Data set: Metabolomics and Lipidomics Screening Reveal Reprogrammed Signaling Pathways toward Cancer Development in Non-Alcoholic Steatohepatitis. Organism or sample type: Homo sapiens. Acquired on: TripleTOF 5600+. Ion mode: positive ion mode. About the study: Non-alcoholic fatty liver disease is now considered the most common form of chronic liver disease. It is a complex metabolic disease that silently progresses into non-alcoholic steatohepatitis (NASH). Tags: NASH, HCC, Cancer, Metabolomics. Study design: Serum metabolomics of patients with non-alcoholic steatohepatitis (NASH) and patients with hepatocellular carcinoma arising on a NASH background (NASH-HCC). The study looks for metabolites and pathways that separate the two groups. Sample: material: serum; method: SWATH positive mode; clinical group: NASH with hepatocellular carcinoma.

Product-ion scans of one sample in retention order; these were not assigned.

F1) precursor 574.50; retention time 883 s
180.1023 1000, 181.1054 151, 301.1549 67, 303.1723 664, 304.1742 133, 305.1872 559, 306.1913 125, 446.1710 59, 468.2487 91, 470.2657 97, 528.1832 58, 546.1922 56, 557.3245 45, 559.3491 57, 560.2254 42

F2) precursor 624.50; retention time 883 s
299.1405 192, 313.1521 170, 315.1668 406, 329.1268 546, 331.1425 1000, 332.1493 200, 341.1273 510, 342.1296 134, 343.1411 822, 344.1451 170, 355.0719 274, 383.3289 150, 601.1694 176, 601.3040 361, 602.1550 757, 602.3131 176, 603.1528 333, 610.1852 504, 611.1850 259, 611.2691 182, 612.1819 297, 613.3027 344, 615.3132 433, 616.3203 144, 617.3170 924, 618.3312 226, 619.3488 948, 620.3481 487

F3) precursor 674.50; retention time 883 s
254.2510 457, 272.2600 208, 409.1678 194, 429.0955 142, 429.3058 155, 465.3112 140, 651.3512 1000, 652.3490 345, 653.2606 192, 653.3508 325, 654.2639 192, 654.3746 141, 655.2290 217, 657.2224 151, 657.2991 299, 658.2998 167, 658.4205 154, 659.3077 326, 660.2140 234, 661.3610 188, 662.2489 151, 663.2811 201, 663.3363 139, 664.3145 150, 666.3300 151, 668.3530 147, 669.2317 243, 671.2606 274

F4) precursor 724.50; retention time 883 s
323.2567 229, 333.3124 222, 425.1354 555, 479.3441 252, 701.1970 1000, 702.1831 274, 702.3587 604, 703.1965 550, 703.3399 873, 704.3275 234, 705.2173 321, 705.3363 517, 709.3441 324, 710.4036 503, 712.4486 227, 713.3715 268, 715.3386 399, 716.1862 399, 717.2181 668, 717.3495 554, 718.2379 285, 718.3600 382, 719.2357 276, 719.3794 401, 720.3281 237, 720.4141 261, 722.1923 221, 722.4461 236

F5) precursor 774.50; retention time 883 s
120.0809 652, 129.1017 300, 136.0761 409, 184.0723 278, 248.1269 401, 398.2047 345, 409.1661 1000, 416.2146 529, 425.1317 319, 551.3600 276, 751.3275 274, 752.3334 374, 753.2814 300, 753.3620 348, 754.4721 374, 757.3900 461, 758.2189 599, 758.5618 388, 759.5598 326, 760.2292 727, 760.3552 314, 761.3002 288, 762.4374 314, 762.5305 389, 763.3829 490, 764.2974 363, 765.4126 301, 769.4409 327

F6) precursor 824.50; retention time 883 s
120.0813 317, 136.0758 231, 416.2141 342, 425.1361 1000, 426.1413 333, 458.2719 154, 702.3495 289, 763.4128 147, 800.6243 150, 803.3079 269, 806.3918 173, 806.7887 157, 807.4121 157, 808.3964 173, 808.4529 147, 811.3058 185, 811.4523 245, 813.3377 235, 813.6745 152, 815.4160 304, 816.4207 218, 817.4214 186, 818.4940 175, 819.4820 234, 820.3163 148, 820.5249 224, 821.3987 147, 822.3964 153

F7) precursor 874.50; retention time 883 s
86.0959 348, 120.0815 1000, 129.1033 329, 136.0760 746, 147.0755 299, 248.1253 339, 398.1998 362, 416.2174 877, 416.3198 337, 417.2201 263, 684.3358 263, 702.3405 348, 851.8250 294, 851.9415 390, 853.3631 269, 856.5577 392, 858.4117 253, 860.5404 328, 861.1710 311, 861.4296 483, 867.6425 279, 870.5294 354, 872.4244 287

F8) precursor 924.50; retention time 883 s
86.0955 199, 120.0805 678, 136.0750 532, 147.0755 249, 248.1271 368, 288.1559 282, 398.2018 361, 416.2156 1000, 416.3158 271, 417.2175 370, 556.2767 234, 684.3393 236, 702.3400 557, 703.3446 243, 798.4070 211, 901.4468 248, 908.4545 221, 908.5728 198, 915.4065 199, 915.6492 268, 917.5195 222, 919.2283 235, 919.8588 194, 920.0294 194, 920.1993 269, 921.2158 213, 921.5145 283, 922.1449 283

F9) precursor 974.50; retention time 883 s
86.0965 193, 120.0804 487, 136.0762 367, 147.0756 274, 248.1232 343, 270.1414 216, 288.1535 320, 398.2019 325, 416.2135 1000, 417.2165 252, 556.2714 278, 574.2850 212, 702.3389 571, 703.3427 179, 815.4382 253, 816.4183 205, 926.4551 175, 944.4844 201, 954.5301 157, 959.1727 150, 964.0142 155, 966.3104 189, 967.5388 193, 968.7211 152, 970.5045 159, 971.9530 263, 972.4486 162, 972.5446 200

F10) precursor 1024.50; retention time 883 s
120.0818 280, 136.0763 203, 147.0782 203, 248.1270 281, 270.1492 137, 288.1578 332, 398.2030 209, 416.2164 1000, 417.2199 217, 455.2309 134, 544.2719 132, 556.2773 138, 574.2800 146, 645.3333 124, 684.3195 131, 702.3450 483, 703.3481 228, 740.3024 122, 816.4164 142, 897.4528 123, 944.4694 150, 1014.4889 131, 1018.5807 118, 1019.1578 125, 1019.3415 142, 1020.5460 216, 1021.9295 192, 1022.9712 141

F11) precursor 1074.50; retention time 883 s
120.0793 193, 136.0750 187, 147.0755 236, 248.1259 286, 270.1415 146, 288.1549 448, 398.1978 219, 416.2154 1000, 417.2128 294, 544.2675 157, 556.2687 191, 574.2814 162, 684.3284 269, 702.3438 529, 703.3420 268, 815.4298 228, 1053.6298 197, 1068.0756 151

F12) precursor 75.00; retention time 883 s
53.0022 143, 53.0381 155, 56.0491 84, 59.0510 1000, 60.0505 85, 60.0806 86, 61.0387 202, 65.0353 50, 67.0538 89, 69.0454 91, 73.0619 67
